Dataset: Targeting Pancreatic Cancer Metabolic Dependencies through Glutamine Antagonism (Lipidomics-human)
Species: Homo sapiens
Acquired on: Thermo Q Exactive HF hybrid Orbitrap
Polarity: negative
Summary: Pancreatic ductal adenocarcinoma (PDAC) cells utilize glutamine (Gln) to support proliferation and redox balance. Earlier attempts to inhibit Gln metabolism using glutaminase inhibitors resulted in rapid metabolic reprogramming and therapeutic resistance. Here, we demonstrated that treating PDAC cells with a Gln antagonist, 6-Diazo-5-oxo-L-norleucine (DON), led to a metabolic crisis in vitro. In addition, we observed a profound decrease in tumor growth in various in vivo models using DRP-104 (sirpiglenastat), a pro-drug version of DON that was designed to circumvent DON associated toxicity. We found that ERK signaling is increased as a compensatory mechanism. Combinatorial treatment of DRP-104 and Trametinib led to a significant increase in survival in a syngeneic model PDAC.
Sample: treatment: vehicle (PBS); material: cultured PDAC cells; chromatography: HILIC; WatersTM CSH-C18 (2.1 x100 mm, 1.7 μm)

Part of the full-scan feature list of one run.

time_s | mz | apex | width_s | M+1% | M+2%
1552 | 174.9143 | 3.4e4 | 22 | - | -
1552 | 194.9075 | 3.0e4 | 15 | - | -
1552 | 172.8743 | 2.5e4 | 10 | - | -
1552 | 77.7740 | 2.4e4 | 19 | - | -
1552 | 121.5043 | 1.8e4 | 14 | - | -
1553 | 358.7983 | 6.7e4 | 28 | - | -
1553 | 156.9125 | 6.4e4 | 15 | - | -
1553 | 200.9023 | 2.8e4 | 19 | - | -
1553 | 194.9061 | 2.5e4 | 18 | - | -
1553 | 118.0077 | 2.4e4 | 15 | - | -
1553 | 96.9263 | 2.0e4 | 17 | - | -
1555 | 94.9631 | 9.1e4 | 22 | - | -
1555 | 116.9358 | 8.5e4 | 14 | - | -
1555 | 96.0015 | 4.1e4 | 10 | - | -
1555 | 392.7738 | 3.6e4 | 25 | - | -
1555 | 414.7644 | 3.1e4 | 24 | - | -
1555 | 430.7377 | 3.1e4 | 18 | - | -
1555 | 236.9270 | 2.8e4 | 12 | - | -
1555 | 121.4823 | 2.7e4 | 14 | - | -
1555 | 91.0366 | 2.6e4 | 21 | - | -
1555 | 474.7180 | 2.2e4 | 25 | - | -
1555 | 512.6831 | 2.0e4 | 15 | - | -
1556 | 90.9860 | 7.2e4 | 10 | - | -
1556 | 182.9305 | 4.2e4 | 10 | - | -
1556 | 256.8598 | 3.4e4 | 27 | - | -
1556 | 376.7697 | 3.0e4 | 19 | - | -
1556 | 77.7512 | 2.3e4 | 15 | - | -
1556 | 121.5258 | 2.2e4 | 11 | - | -
1556 | 236.7962 | 2.1e4 | 10 | - | -
1556 | 172.8759 | 1.9e4 | 14 | - | -
1557 | 336.8076 | 5.6e4 | 29 | - | -
1557 | 238.8841 | 2.6e4 | 22 | - | -
1557 | 77.7736 | 1.8e4 | 21 | - | -
1559 | 114.9365 | 5.6e4 | 14 | - | -
1560 | 121.5265 | 2.0e4 | 10 | - | -
1562 | 94.9624 | 4.1e4 | 14 | - | -
1562 | 91.0049 | 2.4e4 | 10 | - | -
1562 | 174.9146 | 2.0e4 | 15 | - | -
1563 | 90.9544 | 7.5e4 | 17 | - | -
1563 | 94.9750 | 2.1e4 | 79 | - | -
1563 | 121.4806 | 2.0e4 | 6 | - | -
1564 | 96.9760 | 4.8e4 | 128 | - | -
1564 | 164.9384 | 3.1e4 | 14 | - | -
1566 | 123.9007 | 1.1e5 | 155 | - | -
1566 | 458.7446 | 2.2e4 | 37 | - | -
1566 | 121.4827 | 2.2e4 | 7 | - | -
1567 | 114.9365 | 7.5e4 | 7 | - | -
1568 | 94.9960 | 5.3e4 | 40 | - | -
1568 | 91.0362 | 2.3e4 | 8 | - | -
1568 | 93.0175 | 2.3e4 | 103 | - | -
1568 | 95.0083 | 2.0e4 | 34 | - | -
1570 | 169.0975 | 2.7e4 | 52 | - | -
1570 | 121.5268 | 2.2e4 | 11 | - | -
1570 | 112.9844 | 2.1e4 | 48 | - | -
1570 | 121.4838 | 2.0e4 | 5 | - | -
1571 | 156.9389 | 5.0e4 | 7 | - | -
1571 | 191.0191 | 2.0e4 | 44 | - | -
1571 | 294.8542 | 1.8e4 | 19 | - | -
1573 | 157.1222 | 2.3e4 | 76 | - | -
1573 | 121.4816 | 2.1e4 | 8 | - | -
1573 | 360.8256 | 1.9e4 | 22 | - | -
1574 | 272.8635 | 3.7e4 | 42 | - | -
1575 | 114.9365 | 8.7e4 | 10 | - | -
1575 | 278.8804 | 2.6e4 | 28 | - | -
1575 | 77.7514 | 1.9e4 | 18 | - | -
1575 | 76.9809 | 1.8e4 | 83 | - | -
1577 | 90.9858 | 8.1e4 | 4 | - | -
1578 | 172.9692 | 2.0e4 | 26 | - | -
1580 | 172.9571 | 6.1e4 | 133 | - | -
1582 | 114.9365 | 8.9e4 | 7 | - | -
1584 | 90.9548 | 8.0e4 | 19 | - | -
1585 | 121.5276 | 2.1e4 | 14 | - | -
1587 | 90.9542 | 7.7e4 | 10 | - | -
1587 | 125.8987 | 2.6e4 | 30 | - | -
1587 | 91.0050 | 2.2e4 | 11 | - | -
1587 | 168.9596 | 2.0e4 | 24 | - | -
1589 | 90.9860 | 8.4e4 | 10 | - | -
1589 | 91.0364 | 2.3e4 | 26 | - | -
1589 | 95.0082 | 2.1e4 | 10 | - | -
1589 | 121.4833 | 2.1e4 | 22 | - | -
1591 | 114.9366 | 8.9e4 | 10 | - | -
1592 | 121.5286 | 1.9e4 | 12 | - | -
1593 | 168.9603 | 2.9e4 | 49 | - | -
1593 | 118.0078 | 2.9e4 | 69 | - | -
1593 | 172.9696 | 2.6e4 | 26 | - | -
1595 | 180.9570 | 2.2e4 | 40 | - | -
1596 | 122.9663 | 2.6e4 | 76 | - | -
1596 | 162.9590 | 2.3e4 | 51 | - | -
1598 | 154.9590 | 3.5e4 | 35 | - | -
1600 | 90.9854 | 5.7e4 | 8 | - | -
1602 | 91.0052 | 2.2e4 | 21 | - | -
1607 | 90.9857 | 8.1e4 | 10 | - | -
1607 | 154.9583 | 2.7e4 | 43 | - | -
1611 | 162.9594 | 2.5e4 | 57 | - | -
1611 | 125.8988 | 2.3e4 | 28 | - | -
1611 | 121.5256 | 1.9e4 | 11 | - | -
1611 | 112.9845 | 1.8e4 | 93 | - | -
1613 | 94.9965 | 4.1e4 | 11 | - | -
1614 | 121.4807 | 1.9e4 | 11 | - | -
1616 | 140.9642 | 3.8e4 | 89 | - | -
1617 | 114.9366 | 1.0e5 | 23 | - | -
1617 | 90.9857 | 8.6e4 | 7 | - | -
1617 | 121.5267 | 2.1e4 | 17 | - | -
1618 | 121.5272 | 1.9e4 | 6 | - | -
1620 | 121.4816 | 2.1e4 | 22 | - | -
1621 | 91.0367 | 2.4e4 | 76 | - | -
1621 | 180.9572 | 2.0e4 | 44 | - | -
1624 | 90.9544 | 8.6e4 | 24 | - | -
1625 | 168.9603 | 3.5e4 | 32 | - | -
1625 | 77.7737 | 1.9e4 | 19 | - | -
1628 | 172.9695 | 3.2e4 | 55 | - | -
1629 | 90.9857 | 8.2e4 | 10 | - | -
1631 | 94.9749 | 2.2e4 | 51 | - | -
1631 | 121.5254 | 2.1e4 | 8 | - | -
1632 | 114.9366 | 1.0e5 | 29 | - | -
1632 | 235.9036 | 2.3e4 | 81 | - | -
1634 | 180.9575 | 2.3e4 | 21 | - | -
1636 | 121.4815 | 2.0e4 | 13 | - | -
1636 | 77.7516 | 1.8e4 | 7 | - | -
1636 | 77.7737 | 1.8e4 | 15 | - | -
1639 | 121.5267 | 2.0e4 | 14 | - | -
1641 | 90.9857 | 8.8e4 | 6 | - | -
1641 | 95.0082 | 2.3e4 | 37 | - | -
1642 | 157.1228 | 2.3e4 | 71 | - | -
1642 | 121.4798 | 2.1e4 | 6 | - | -
1642 | 77.7501 | 1.8e4 | 6 | - | -
1643 | 94.9748 | 2.4e4 | 140 | - | -
1643 | 91.0052 | 2.1e4 | 10 | - | -
1645 | 90.9862 | 7.0e4 | 4 | - | -
1645 | 121.4824 | 2.0e4 | 14 | - | -
1649 | 204.9311 | 2.5e4 | 143 | - | -
1649 | 125.8988 | 1.8e4 | 21 | - | -
1650 | 91.0050 | 2.1e4 | 11 | - | -
1652 | 121.4834 | 2.0e4 | 18 | - | -
1653 | 90.9858 | 8.9e4 | 12 | - | -
1654 | 121.5282 | 2.1e4 | 31 | - | -
1654 | 119.9421 | 1.9e4 | 35 | - | -
1654 | 121.4844 | 1.9e4 | 11 | - | -
1656 | 180.9572 | 2.5e4 | 35 | - | -
1657 | 114.9365 | 1.0e5 | 6 | - | -
1657 | 90.9863 | 7.1e4 | 18 | - | -
1657 | 154.9590 | 3.5e4 | 25 | - | -
1657 | 121.5266 | 2.0e4 | 18 | - | -
1660 | 91.0051 | 2.3e4 | 29 | - | -
1661 | 294.8775 | 1.9e4 | 7 | - | -
1663 | 90.9543 | 7.9e4 | 33 | - | -
1663 | 172.9695 | 3.6e4 | 50 | - | -
1663 | 121.4875 | 1.9e4 | 7 | - | -
1663 | 77.7771 | 1.9e4 | 7 | - | -
1664 | 114.9366 | 8.7e4 | 10 | - | -
1664 | 95.0086 | 2.4e4 | 33 | - | -
1664 | 121.5298 | 2.2e4 | 8 | - | -
1666 | 90.9547 | 8.7e4 | 32 | - | -
1666 | 121.4840 | 2.1e4 | 8 | - | -
1666 | 93.0175 | 1.9e4 | 13 | - | -
1668 | 77.7521 | 1.8e4 | 13 | - | -
1670 | 95.0081 | 2.1e4 | 22 | - | -
1674 | 168.9603 | 4.6e4 | 54 | - | -
1675 | 125.8987 | 1.9e4 | 31 | - | -
1678 | 94.9965 | 4.0e4 | 30 | - | -
1678 | 121.4838 | 2.1e4 | 7 | - | -
1680 | 121.4844 | 2.1e4 | 11 | - | -
1685 | 77.7753 | 1.8e4 | 6 | - | -
1686 | 125.8990 | 2.6e4 | 14 | - | -
1688 | 91.0054 | 2.2e4 | 17 | - | -
1688 | 121.4863 | 2.0e4 | 6 | - | -
1689 | 114.9365 | 1.0e5 | 35 | - | -
1691 | 121.4845 | 2.0e4 | 11 | - | -
1692 | 90.9858 | 8.7e4 | 8 | - | -
1692 | 95.0086 | 2.4e4 | 42 | - | -
1692 | 121.5294 | 1.9e4 | 14 | - | -
1693 | 121.5255 | 1.9e4 | 7 | - | -
1698 | 91.0052 | 2.3e4 | 15 | - | -
1704 | 90.9861 | 8.4e4 | 8 | - | -
1706 | 140.9648 | 2.3e4 | 11 | - | -
1709 | 90.9856 | 8.2e4 | 11 | - | -
1710 | 90.9543 | 8.3e4 | 17 | - | -
1710 | 91.0049 | 2.0e4 | 24 | - | -
1711 | 121.5266 | 1.9e4 | 11 | - | -
1713 | 168.9602 | 5.4e4 | 65 | - | -
1713 | 121.4828 | 2.1e4 | 10 | - | -
1714 | 123.9008 | 5.7e4 | 25 | - | -
1715 | 90.9858 | 8.8e4 | 14 | - | -
1715 | 121.5270 | 2.2e4 | 6 | - | -
1717 | 95.0081 | 2.5e4 | 14 | - | -
1717 | 91.0363 | 2.2e4 | 8 | - | -
1717 | 249.8838 | 2.2e4 | 21 | - | -
1718 | 188.9053 | 2.0e4 | 15 | - | -
1718 | 106.0396 | 1.9e4 | 7 | - | -
1720 | 121.4833 | 2.2e4 | 10 | - | -
1721 | 114.9366 | 1.2e5 | 11 | - | -
1721 | 172.9696 | 4.0e4 | 40 | - | -
1721 | 244.9038 | 1.9e4 | 11 | 23 | -
1723 | 180.9574 | 2.0e4 | 40 | - | -
1724 | 121.5283 | 1.8e4 | 26 | - | -
1725 | 157.1229 | 1.9e4 | 46 | - | -
1727 | 188.9052 | 1.9e4 | 24 | - | -
1728 | 121.4833 | 2.0e4 | 6 | - | -
1729 | 154.9587 | 4.5e4 | 124 | - | -
1732 | 114.9365 | 1.1e5 | 8 | - | -
